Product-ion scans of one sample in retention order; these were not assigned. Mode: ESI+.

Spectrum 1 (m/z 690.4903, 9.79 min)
(158.9696 0.02)
(216.9269 0.07)
(226.9570 0.13)
(352.9083 0.02)
(687.5108 0.04)
(687.5507 0.05)
(688.4509 0.02)
(688.4869 0.04)
(690.4899 1.00)

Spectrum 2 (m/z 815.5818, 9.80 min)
(117.0945 0.01)
(389.2609 0.01)
(447.3037 0.01)
(505.3477 0.01)
(563.3926 0.01)
(679.4771 0.01)
(815.5816 1.00)

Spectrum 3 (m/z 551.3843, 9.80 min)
(240.9227 0.01)
(337.1111 0.01)
(338.1174 0.01)
(389.2611 0.01)
(447.3050 0.01)
(505.3372 0.01)
(548.4745 0.01)
(549.3524 0.01)
(549.5000 0.01)
(551.3854 1.00)

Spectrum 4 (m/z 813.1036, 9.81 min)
(117.0944 0.72)
(175.1378 0.54)
(337.1141 0.59)
(389.2604 0.79)
(447.3044 0.84)
(505.3446 0.96)
(563.3894 0.89)
(621.4325 0.85)
(679.4777 1.00)
(737.5182 0.55)

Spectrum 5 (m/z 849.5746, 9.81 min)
(814.5755 0.07)
(815.0753 0.04)
(815.5807 1.00)
(816.0820 0.93)
(816.5840 0.53)
(817.0861 0.21)
(817.5850 0.06)

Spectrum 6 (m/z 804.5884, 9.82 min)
(117.0937 0.25)
(186.1297 0.18)
(389.2600 0.21)
(447.3051 0.26)
(505.3467 0.26)
(563.3887 0.16)
(621.4341 0.22)
(801.0601 0.41)
(801.5583 0.31)
(802.9093 1.00)

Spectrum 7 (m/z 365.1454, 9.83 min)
(90.9786 0.41)
(105.0357 0.05)
(158.9689 0.22)
(184.8924 0.03)
(226.9565 0.10)
(243.1056 0.07)
(300.8828 0.03)
(363.2249 0.03)
(365.1450 1.00)

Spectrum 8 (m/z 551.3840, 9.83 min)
(117.0944 0.01)
(337.1138 0.01)
(338.1153 0.01)
(447.3024 0.01)
(548.4767 0.01)
(549.5033 0.01)
(551.3845 1.00)

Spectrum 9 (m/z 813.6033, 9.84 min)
(117.0941 0.61)
(175.1375 0.46)
(186.1289 0.42)
(389.2612 0.66)
(447.3019 1.00)
(505.3461 0.84)
(563.3907 0.84)
(621.4321 0.73)
(679.4766 0.72)
(737.5193 0.58)

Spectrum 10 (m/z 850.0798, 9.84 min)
(814.5717 0.05)
(815.0753 0.05)
(815.5810 1.00)
(816.0833 0.77)
(816.5853 0.44)
(817.0853 0.17)
(817.5866 0.05)

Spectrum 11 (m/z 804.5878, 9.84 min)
(117.0943 0.18)
(389.2586 0.19)
(447.3029 0.19)
(505.3479 0.19)
(563.3895 0.19)
(800.5565 0.29)
(801.0583 1.00)
(801.5594 0.69)
(802.0638 0.25)
(802.9056 0.89)

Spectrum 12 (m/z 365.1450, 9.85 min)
(90.9788 0.39)
(105.0360 0.02)
(158.9672 0.27)
(184.8937 0.04)
(226.9559 0.08)
(243.1043 0.05)
(300.8928 0.04)
(363.2207 0.03)
(365.1453 1.00)

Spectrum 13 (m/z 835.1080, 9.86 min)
(117.0941 0.95)
(175.1374 0.86)
(186.1282 0.71)
(389.2597 1.00)
(447.3033 0.96)
(505.3452 0.94)
(563.3900 0.96)
(621.4319 0.87)
(679.4747 0.68)
(737.5207 0.62)

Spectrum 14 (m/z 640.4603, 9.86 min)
(325.2041 0.05)
(337.1136 0.04)
(576.5078 0.03)
(636.9484 0.03)
(637.1977 0.06)
(637.4510 0.08)
(637.5552 0.04)
(637.7049 0.03)
(637.9500 0.04)
(640.4620 1.00)

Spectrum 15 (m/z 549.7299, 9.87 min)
(216.9273 0.07)
(226.9544 0.06)
(233.0832 0.11)
(331.2174 0.07)
(337.1134 1.00)
(338.1169 0.25)
(389.2567 0.14)
(447.3040 0.07)
(547.3969 0.09)
(547.4756 0.19)

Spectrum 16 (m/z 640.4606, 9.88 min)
(325.2062 0.02)
(337.1124 0.03)
(576.5049 0.02)
(636.9469 0.01)
(637.1971 0.02)
(637.4507 0.02)
(637.5519 0.02)
(637.7087 0.02)
(638.5442 0.01)
(640.4603 1.00)

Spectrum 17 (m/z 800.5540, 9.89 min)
(117.0931 0.02)
(157.1071 0.02)
(389.2635 0.03)
(447.3018 0.03)
(505.3459 0.03)
(563.3896 0.02)
(621.4296 0.03)
(679.4724 0.02)
(737.5186 0.03)
(800.5566 1.00)

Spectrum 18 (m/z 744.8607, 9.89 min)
(265.9697 0.05)
(409.2781 0.04)
(725.5153 0.35)
(725.8488 0.31)
(726.1813 0.17)
(726.5196 0.13)
(726.8563 0.07)
(741.6053 0.07)
(742.6136 0.04)
(744.8613 1.00)

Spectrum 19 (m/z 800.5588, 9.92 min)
(226.9573 0.01)
(389.2613 0.02)
(505.3431 0.02)
(563.3901 0.01)
(621.4384 0.01)
(679.4813 0.01)
(777.5514 0.01)
(778.0568 0.01)
(798.5621 0.01)
(800.5564 1.00)

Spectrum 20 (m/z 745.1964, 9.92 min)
(226.9562 0.04)
(265.9699 0.03)
(725.5176 0.21)
(725.8511 0.25)
(726.1860 0.15)
(726.5169 0.07)
(726.8521 0.02)
(741.6038 0.04)
(742.6144 0.03)
(745.1977 1.00)

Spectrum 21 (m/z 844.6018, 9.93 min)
(814.5744 0.01)
(815.5803 0.20)
(816.0853 0.13)
(816.5873 0.04)
(841.6049 0.14)
(841.9392 0.22)
(842.2734 0.16)
(842.6063 0.09)
(842.9417 0.04)
(844.6025 1.00)

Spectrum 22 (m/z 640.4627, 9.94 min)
(325.2058 0.01)
(337.1125 0.01)
(636.9519 0.01)
(637.2022 0.02)
(637.4450 0.01)
(637.5563 0.01)
(637.7047 0.01)
(637.9509 0.01)
(640.4614 1.00)

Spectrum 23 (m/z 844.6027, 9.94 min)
(621.4355 0.01)
(815.5829 0.05)
(816.0825 0.03)
(816.5820 0.01)
(841.6027 0.06)
(841.9370 0.09)
(842.2728 0.08)
(842.6078 0.04)
(842.9401 0.01)
(844.6031 1.00)

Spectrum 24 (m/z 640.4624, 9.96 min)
(325.2089 0.02)
(337.1128 0.01)
(636.9484 0.01)
(637.2036 0.02)
(637.4562 0.02)
(637.5512 0.01)
(637.7046 0.01)
(637.9578 0.01)
(638.5514 0.01)
(640.4619 1.00)

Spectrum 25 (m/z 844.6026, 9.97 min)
(447.3021 0.01)
(563.3913 0.01)
(679.4783 0.01)
(815.5830 0.01)
(841.6045 0.03)
(841.9390 0.04)
(842.2720 0.03)
(842.6072 0.02)
(842.9413 0.01)
(844.6031 1.00)

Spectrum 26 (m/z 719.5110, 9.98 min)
(157.1289 0.05)
(226.9556 0.11)
(380.2579 0.05)
(398.8857 0.06)
(438.3034 0.07)
(467.3225 0.09)
(496.3370 0.05)
(525.3587 0.05)
(716.5102 0.06)
(719.5095 1.00)

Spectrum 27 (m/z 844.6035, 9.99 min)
(447.3027 0.01)
(505.3474 0.01)
(563.3884 0.01)
(621.4310 0.01)
(679.4758 0.01)
(841.6042 0.01)
(841.9380 0.02)
(842.2691 0.02)
(842.6080 0.01)
(844.6024 1.00)

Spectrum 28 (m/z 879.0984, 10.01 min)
(843.5960 0.04)
(844.0931 0.04)
(844.6022 1.00)
(845.1046 0.80)
(845.6061 0.44)
(846.1068 0.18)
(846.6056 0.06)

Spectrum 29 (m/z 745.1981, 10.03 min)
(226.9563 0.02)
(262.2615 0.02)
(467.3169 0.02)
(467.8241 0.01)
(496.3366 0.02)
(725.5156 0.03)
(725.8495 0.05)
(726.1836 0.04)
(737.5236 0.01)
(745.1974 1.00)

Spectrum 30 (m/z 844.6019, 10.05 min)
(447.3034 0.01)
(505.3466 0.01)
(563.3888 0.01)
(621.4313 0.01)
(679.4752 0.01)
(841.5990 0.01)
(841.9348 0.01)
(842.2687 0.01)
(842.6022 0.01)
(844.6021 1.00)

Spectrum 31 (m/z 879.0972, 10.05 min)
(843.5941 0.06)
(844.0977 0.05)
(844.6027 1.00)
(845.1045 0.83)
(845.6052 0.45)
(846.1081 0.20)
(846.6053 0.07)

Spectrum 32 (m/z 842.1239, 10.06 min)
(117.0933 0.81)
(175.1384 0.55)
(186.1295 0.58)
(389.2617 0.75)
(447.3008 0.83)
(505.3449 0.94)
(563.3907 1.00)
(621.4325 0.93)
(679.4775 1.00)
(737.5187 0.75)

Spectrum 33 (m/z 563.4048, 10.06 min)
(158.9687 0.59)
(226.9585 1.00)
(351.2387 0.20)
(380.2592 0.18)
(389.2612 0.26)
(438.2989 0.16)
(447.3036 0.28)
(505.3516 0.20)
(561.0496 0.18)
(561.3909 0.21)

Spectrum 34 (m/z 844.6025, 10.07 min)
(447.3011 0.01)
(505.3467 0.01)
(563.3915 0.01)
(621.4324 0.01)
(679.4782 0.01)
(841.6016 0.01)
(841.9357 0.01)
(842.2713 0.01)
(842.6031 0.01)
(844.6024 1.00)

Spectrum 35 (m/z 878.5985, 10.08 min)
(843.5925 0.05)
(844.1003 0.05)
(844.6027 1.00)
(845.1042 0.87)
(845.6054 0.54)
(846.1074 0.22)
(846.6082 0.06)

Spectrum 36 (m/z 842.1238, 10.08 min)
(117.0938 0.79)
(175.1372 0.59)
(389.2596 0.85)
(447.3028 1.00)
(505.3461 0.96)
(563.3909 0.93)
(621.4293 0.89)
(679.4755 0.87)
(737.5206 0.79)
(795.5598 0.59)

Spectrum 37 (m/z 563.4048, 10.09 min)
(90.9787 0.17)
(158.9689 0.56)
(226.9570 1.00)
(389.2604 0.21)
(409.2766 0.16)
(447.3034 0.33)
(505.3459 0.13)
(560.7218 0.31)
(561.0546 0.34)
(561.3873 0.23)

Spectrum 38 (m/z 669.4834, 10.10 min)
(158.9682 0.01)
(226.9563 0.03)
(311.3031 0.01)
(665.9705 0.01)
(666.2230 0.03)
(666.4713 0.04)
(666.7234 0.02)
(667.4547 0.01)
(667.7974 0.01)
(669.4823 1.00)

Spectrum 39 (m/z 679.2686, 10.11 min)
(337.1124 0.54)
(338.1160 0.09)
(365.1451 1.00)
(366.1477 0.27)
(677.4812 0.04)

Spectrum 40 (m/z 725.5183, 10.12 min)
(216.9294 0.05)
(226.9531 0.07)
(337.1126 0.05)
(409.2740 0.03)
(447.3058 0.03)
(583.4158 0.03)
(722.0068 0.04)
(723.5062 0.03)
(723.5834 0.05)
(725.5153 1.00)

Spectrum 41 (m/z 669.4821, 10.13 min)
(158.9666 0.01)
(226.9574 0.02)
(365.1447 0.01)
(665.9680 0.01)
(666.2226 0.02)
(666.4692 0.02)
(666.7228 0.01)
(667.2304 0.01)
(667.7917 0.01)
(669.4825 1.00)

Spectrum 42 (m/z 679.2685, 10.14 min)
(226.9575 0.03)
(337.1129 0.52)
(338.1142 0.10)
(365.1453 1.00)
(366.1477 0.26)
(677.4745 0.04)

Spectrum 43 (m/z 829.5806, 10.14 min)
(117.0945 0.03)
(226.9570 0.05)
(447.2995 0.03)
(679.4697 0.02)
(803.2397 0.05)
(803.5736 0.05)
(803.9077 0.03)
(804.2496 0.02)
(827.0911 0.03)
(829.5767 1.00)

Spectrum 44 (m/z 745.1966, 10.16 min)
(409.2766 0.01)
(438.3015 0.01)
(447.3052 0.01)
(467.3196 0.01)
(496.3433 0.01)
(505.3461 0.01)
(525.3640 0.01)
(583.4051 0.01)
(737.5193 0.01)
(745.1969 1.00)

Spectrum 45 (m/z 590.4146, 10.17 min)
(117.0930 0.01)
(447.3053 0.01)
(563.3751 0.01)
(570.7173 0.01)
(571.0612 0.01)
(587.0698 0.01)
(587.5643 0.03)
(588.4185 0.01)
(588.5580 0.02)
(590.4140 1.00)

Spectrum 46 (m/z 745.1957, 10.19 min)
(409.2755 0.02)
(438.2963 0.02)
(447.3036 0.01)
(467.3207 0.01)
(496.3420 0.01)
(496.8418 0.01)
(525.3636 0.01)
(554.3842 0.01)
(679.4778 0.01)
(745.1968 1.00)

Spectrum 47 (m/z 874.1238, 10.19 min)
(447.3027 0.01)
(505.3442 0.01)
(563.3897 0.01)
(621.4315 0.01)
(679.4734 0.01)
(795.5621 0.01)
(844.5989 0.01)
(845.1049 0.01)
(872.6151 0.07)
(874.1248 1.00)

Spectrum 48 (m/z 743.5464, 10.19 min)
(226.9570 0.58)
(380.2546 0.42)
(409.2748 0.66)
(438.2999 1.00)
(467.3234 0.47)
(496.3442 0.44)
(496.8408 0.50)
(525.3574 0.41)
(740.1685 0.60)
(740.5039 0.60)

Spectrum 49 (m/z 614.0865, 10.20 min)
(158.9685 0.06)
(216.9296 0.08)
(226.9555 0.09)
(589.7466 0.11)
(590.0787 1.00)
(590.4138 0.79)
(590.7493 0.48)
(591.0844 0.20)
(591.4172 0.08)
(614.0886 0.59)

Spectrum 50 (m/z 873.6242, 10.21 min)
(447.3040 0.01)
(505.3456 0.01)
(563.3895 0.01)
(621.4335 0.01)
(679.4755 0.01)
(737.5176 0.01)
(873.6240 1.00)

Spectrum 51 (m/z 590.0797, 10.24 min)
(589.4077 0.07)
(589.7416 0.06)
(590.0799 0.96)
(590.2803 0.01)
(590.4141 1.00)
(590.5737 0.01)

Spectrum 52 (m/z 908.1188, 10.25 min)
(872.6186 0.05)
(873.1215 0.04)
(873.6229 1.00)
(874.1266 0.88)
(874.6284 0.42)
(875.1298 0.19)
(875.6318 0.08)

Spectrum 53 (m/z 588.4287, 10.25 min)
(117.0939 0.31)
(313.2056 0.45)
(371.2533 0.32)
(380.2558 0.52)
(389.2596 0.84)
(409.2773 0.47)
(447.3047 1.00)
(467.3176 0.37)
(505.3481 0.75)
(563.3923 0.65)

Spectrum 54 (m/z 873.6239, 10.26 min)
(505.3463 0.01)
(563.3881 0.01)
(621.4299 0.01)
(679.4749 0.01)
(737.5177 0.01)
(873.6232 1.00)

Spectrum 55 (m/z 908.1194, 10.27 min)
(872.6158 0.04)
(873.1161 0.04)
(873.6235 1.00)
(874.1251 0.84)
(874.6258 0.46)
(875.1270 0.19)
(875.6287 0.06)

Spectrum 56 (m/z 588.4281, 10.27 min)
(175.1385 0.35)
(331.2182 0.43)
(371.2493 0.33)
(389.2608 1.00)
(409.2757 0.49)
(447.3050 1.00)
(467.3186 0.46)
(496.3401 0.41)
(505.3422 0.89)
(563.3857 0.84)

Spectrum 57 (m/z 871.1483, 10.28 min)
(117.0934 0.58)
(175.1371 0.50)
(389.2610 0.67)
(447.3045 0.80)
(505.3438 0.86)
(563.3877 0.74)
(621.4319 0.94)
(679.4741 1.00)
(737.5197 0.78)
(795.5598 0.60)

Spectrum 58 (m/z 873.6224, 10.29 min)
(447.3014 0.01)
(505.3451 0.01)
(563.3882 0.01)
(621.4313 0.01)
(737.5189 0.01)
(873.6227 1.00)

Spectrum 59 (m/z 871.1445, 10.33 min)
(117.0936 0.66)
(175.1381 0.37)
(389.2590 0.58)
(447.3024 0.84)
(505.3433 0.77)
(563.3890 0.86)
(621.4271 0.71)
(679.4720 1.00)
(737.5154 0.67)
(795.5636 0.54)

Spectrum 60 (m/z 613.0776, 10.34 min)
(590.0798 0.93)
(590.4114 0.82)
(590.7476 0.52)
(591.0831 0.20)
(591.4197 0.11)
(609.4279 0.24)
(609.7627 1.00)
(610.0964 0.81)
(610.4318 0.23)
(610.7619 0.12)

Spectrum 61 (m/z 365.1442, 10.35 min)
(90.9784 0.56)
(105.0381 0.04)
(158.9677 0.38)
(161.0202 0.06)
(184.8962 0.03)
(226.9553 0.09)
(243.1060 0.08)
(363.2163 0.03)
(365.1453 1.00)

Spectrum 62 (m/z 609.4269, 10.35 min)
(129.9887 0.02)
(135.0038 0.01)
(226.9564 0.03)
(337.1130 0.03)
(590.0785 0.21)
(590.4135 0.16)
(590.7467 0.08)
(591.0828 0.03)
(607.5431 0.03)
(609.4260 1.00)

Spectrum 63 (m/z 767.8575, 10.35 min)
(226.9563 0.17)
(744.8625 0.85)
(745.1967 1.00)
(745.5310 0.62)
(745.8671 0.37)
(746.1982 0.16)
(746.5432 0.05)
(764.2062 0.08)
(764.5422 0.10)
(764.8700 0.05)

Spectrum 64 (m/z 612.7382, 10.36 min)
(590.0796 0.19)
(590.4128 0.23)
(590.7498 0.11)
(591.0804 0.04)
(609.4259 0.80)
(609.7607 1.00)
(610.0948 0.59)
(610.4317 0.27)
(610.7634 0.07)

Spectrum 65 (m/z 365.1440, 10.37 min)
(90.9783 0.36)
(105.0355 0.02)
(129.9877 0.02)
(158.9689 0.26)
(161.0217 0.03)
(226.9568 0.12)
(243.1031 0.06)
(363.2197 0.02)
(365.1432 1.00)

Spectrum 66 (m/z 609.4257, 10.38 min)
(90.9781 0.01)
(129.9906 0.01)
(226.9531 0.01)
(337.1115 0.01)
(389.2557 0.01)
(590.0797 0.03)
(590.4119 0.03)
(590.7483 0.02)
(607.5400 0.02)
(609.4263 1.00)

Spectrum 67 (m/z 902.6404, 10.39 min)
(175.1387 0.01)
(226.9554 0.02)
(362.9384 0.01)
(873.6210 0.09)
(874.1221 0.08)
(874.6281 0.03)
(880.2920 0.01)
(880.6300 0.01)
(900.6431 0.01)
(902.6431 1.00)

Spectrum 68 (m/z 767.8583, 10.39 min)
(226.9567 0.18)
(744.8631 0.83)
(745.1965 1.00)
(745.5305 0.68)
(745.8636 0.36)
(746.1985 0.13)
(746.5330 0.07)
(764.2068 0.09)
(764.5407 0.15)
(764.8750 0.10)

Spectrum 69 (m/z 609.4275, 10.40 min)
(389.2618 0.01)
(590.0779 0.01)
(590.4135 0.01)
(607.5433 0.01)
(609.4270 1.00)

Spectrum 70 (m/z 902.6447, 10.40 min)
(157.1255 0.01)
(226.9568 0.01)
(621.4285 0.01)
(737.5213 0.01)
(873.6197 0.03)
(874.1260 0.02)
(874.6314 0.01)
(900.3129 0.01)
(900.6332 0.01)
(902.6441 1.00)

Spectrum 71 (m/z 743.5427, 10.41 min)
(226.9557 0.62)
(265.9716 0.62)
(409.2751 0.90)
(467.3261 0.71)
(496.3410 1.00)
(525.3636 0.64)
(554.3853 0.50)
(563.3912 0.50)
(621.4308 0.49)
(737.5229 0.59)

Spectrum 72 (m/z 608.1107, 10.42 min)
(117.0938 0.62)
(129.9908 0.67)
(158.9678 0.79)
(226.9550 0.77)
(265.9675 0.82)
(389.2625 0.79)
(438.3009 0.59)
(447.3029 0.96)
(505.3435 1.00)
(563.3834 0.82)

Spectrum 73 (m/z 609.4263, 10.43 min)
(447.3032 0.01)
(505.3459 0.01)
(609.4264 1.00)

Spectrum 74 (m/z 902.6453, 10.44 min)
(117.0936 0.01)
(447.3033 0.01)
(505.3435 0.01)
(563.3881 0.01)
(621.4313 0.01)
(679.4715 0.01)
(737.5179 0.01)
(902.6439 1.00)

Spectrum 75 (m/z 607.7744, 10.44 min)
(265.9680 0.41)
(331.2157 0.36)
(389.2596 0.98)
(438.2979 0.57)
(447.3040 1.00)
(467.3217 0.47)
(467.8236 0.39)
(505.3462 0.76)
(563.3904 0.74)
(605.4284 0.42)

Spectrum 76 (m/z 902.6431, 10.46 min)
(505.3436 0.01)
(563.3904 0.01)
(679.4729 0.01)
(795.5569 0.01)
(902.6425 1.00)

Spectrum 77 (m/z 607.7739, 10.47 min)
(226.9573 0.44)
(380.2541 0.47)
(389.2586 1.00)
(409.2778 0.73)
(438.2975 0.77)
(447.3028 0.85)
(467.3211 0.43)
(496.3392 0.65)
(505.3477 0.74)
(563.3867 0.79)

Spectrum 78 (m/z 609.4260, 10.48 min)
(608.7535 0.04)
(609.0882 0.04)
(609.4256 0.90)
(609.7599 1.00)

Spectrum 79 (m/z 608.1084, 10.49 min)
(175.1372 0.40)
(226.9559 0.44)
(380.2556 0.45)
(389.2607 1.00)
(409.2745 0.53)
(438.2991 0.39)
(447.2999 0.82)
(467.3196 0.47)
(505.3459 0.75)
(563.3868 0.78)

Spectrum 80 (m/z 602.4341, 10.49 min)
(117.0938 0.31)
(380.2529 0.37)
(389.2600 0.46)
(409.2789 0.47)
(438.2954 0.42)
(447.3014 0.48)
(467.3195 0.41)
(599.4095 0.96)
(599.7442 1.00)
(600.0771 0.47)

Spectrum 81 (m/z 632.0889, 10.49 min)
(158.9673 0.08)
(226.9558 0.17)
(608.7560 0.04)
(609.0849 0.03)
(609.4258 0.83)
(609.7612 1.00)
(610.0950 0.65)
(610.4304 0.28)
(610.7610 0.07)
(629.1115 0.05)

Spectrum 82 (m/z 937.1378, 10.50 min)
(902.6428 1.00)
(903.1439 0.86)
(903.6467 0.46)
(904.1484 0.25)
(904.6489 0.07)

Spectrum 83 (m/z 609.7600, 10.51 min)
(608.7532 0.03)
(609.0865 0.03)
(609.4254 0.95)
(609.6146 0.01)
(609.7599 1.00)
(610.0944 0.63)

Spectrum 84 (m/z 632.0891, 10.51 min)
(158.9669 0.07)
(226.9573 0.16)
(609.0878 0.04)
(609.4263 0.88)
(609.7614 1.00)
(610.0967 0.56)
(610.4290 0.27)
(610.7604 0.07)
(628.7730 0.07)
(629.1091 0.07)

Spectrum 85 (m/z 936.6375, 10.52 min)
(902.6429 1.00)
(903.1441 0.97)
(903.6458 0.61)
(904.1485 0.25)
(904.6470 0.08)

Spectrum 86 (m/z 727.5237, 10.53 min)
(115.1156 0.01)
(158.9720 0.01)
(173.1585 0.01)
(226.9558 0.03)
(337.1145 0.01)
(724.5880 0.01)
(725.5079 0.04)
(725.6176 0.01)
(725.8411 0.02)
(727.5243 1.00)

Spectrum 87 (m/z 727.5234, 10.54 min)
(158.9682 0.01)
(216.9280 0.01)
(226.9575 0.02)
(255.9376 0.01)
(713.5195 0.01)
(724.4948 0.01)
(724.5667 0.01)
(725.5212 0.02)
(725.8426 0.02)
(727.5231 1.00)

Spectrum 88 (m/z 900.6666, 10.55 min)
(117.0933 0.52)
(175.1366 0.50)
(389.2613 0.60)
(447.3022 0.84)
(505.3425 0.85)
(563.3893 0.83)
(621.4313 0.95)
(679.4730 1.00)
(737.5177 0.79)
(795.5566 0.60)

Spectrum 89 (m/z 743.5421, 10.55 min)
(158.9676 0.37)
(226.9550 1.00)
(265.9666 0.81)
(438.2954 0.63)
(467.3148 0.52)
(496.3392 0.62)
(505.3418 0.37)
(737.5112 0.41)
(740.0195 0.37)
(740.1877 0.36)

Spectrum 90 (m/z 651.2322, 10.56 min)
(337.1117 1.00)
(338.1146 0.20)
(609.7608 0.04)
(628.7714 0.03)

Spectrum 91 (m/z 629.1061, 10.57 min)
(158.9664 0.04)
(218.9250 0.04)
(226.9565 0.06)
(609.4245 0.92)
(609.7605 0.90)
(610.0939 0.39)
(610.4279 0.16)
(610.7637 0.03)
(627.4329 0.03)
(629.1055 1.00)

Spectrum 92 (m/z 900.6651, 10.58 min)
(117.0923 0.64)
(226.9549 0.82)
(447.3029 0.63)
(505.3416 0.52)
(563.3831 0.81)
(621.4249 1.00)
(679.4705 1.00)
(737.5134 0.77)
(795.5579 0.63)
(900.6559 0.61)

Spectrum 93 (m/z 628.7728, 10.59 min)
(158.9678 0.01)
(218.9230 0.02)
(226.9558 0.03)
(317.1795 0.01)
(609.4261 0.23)
(609.7068 0.01)
(609.7601 0.21)
(610.0932 0.09)
(610.4281 0.03)
(628.7728 1.00)

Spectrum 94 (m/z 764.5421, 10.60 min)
(226.9561 0.10)
(727.5239 0.24)
(728.0220 0.19)
(728.5283 0.09)
(744.8575 0.50)
(745.1951 0.56)
(745.5287 0.35)
(745.8648 0.15)
(746.2025 0.08)
(764.5424 1.00)

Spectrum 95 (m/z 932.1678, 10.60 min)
(226.9557 0.02)
(679.4691 0.01)
(902.4849 0.01)
(902.6415 0.45)
(903.1431 0.36)
(903.5214 0.01)
(903.6445 0.16)
(904.1407 0.04)
(930.6540 0.18)
(932.1649 1.00)

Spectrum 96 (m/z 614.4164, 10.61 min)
(158.9675 0.09)
(216.9272 0.08)
(226.9568 0.15)
(609.7487 0.07)
(610.1017 0.10)
(610.4285 0.27)
(610.7612 1.00)
(611.0969 0.69)
(611.4327 0.34)
(614.4193 0.70)

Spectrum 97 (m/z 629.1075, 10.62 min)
(158.9676 0.01)
(218.9261 0.01)
(226.9558 0.01)
(447.2988 0.01)
(609.4246 0.07)
(609.7594 0.06)
(610.0936 0.03)
(610.4285 0.01)
(621.4363 0.01)
(629.1073 1.00)

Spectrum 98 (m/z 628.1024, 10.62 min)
(158.9685 0.06)
(216.9274 0.04)
(226.9562 0.09)
(447.3022 0.05)
(505.3437 0.03)
(609.4247 0.23)
(609.7605 0.22)
(610.0952 0.08)
(610.4245 0.04)
(628.1014 1.00)

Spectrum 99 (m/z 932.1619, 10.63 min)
(157.1080 0.01)
(226.9533 0.01)
(563.3846 0.01)
(902.6436 0.14)
(903.1425 0.11)
(903.6419 0.05)
(904.1391 0.01)
(929.6700 0.01)
(930.6561 0.16)
(932.1641 1.00)

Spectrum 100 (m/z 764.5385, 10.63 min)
(226.9552 0.05)
(727.5233 0.10)
(728.0252 0.09)
(728.5228 0.05)
(744.8577 0.32)
(745.1944 0.34)
(745.5289 0.17)
(745.8632 0.08)
(746.1983 0.05)
(764.5430 1.00)

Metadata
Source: Homo sapiens
MS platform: impact
Method: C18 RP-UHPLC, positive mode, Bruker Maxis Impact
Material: Urine
Study: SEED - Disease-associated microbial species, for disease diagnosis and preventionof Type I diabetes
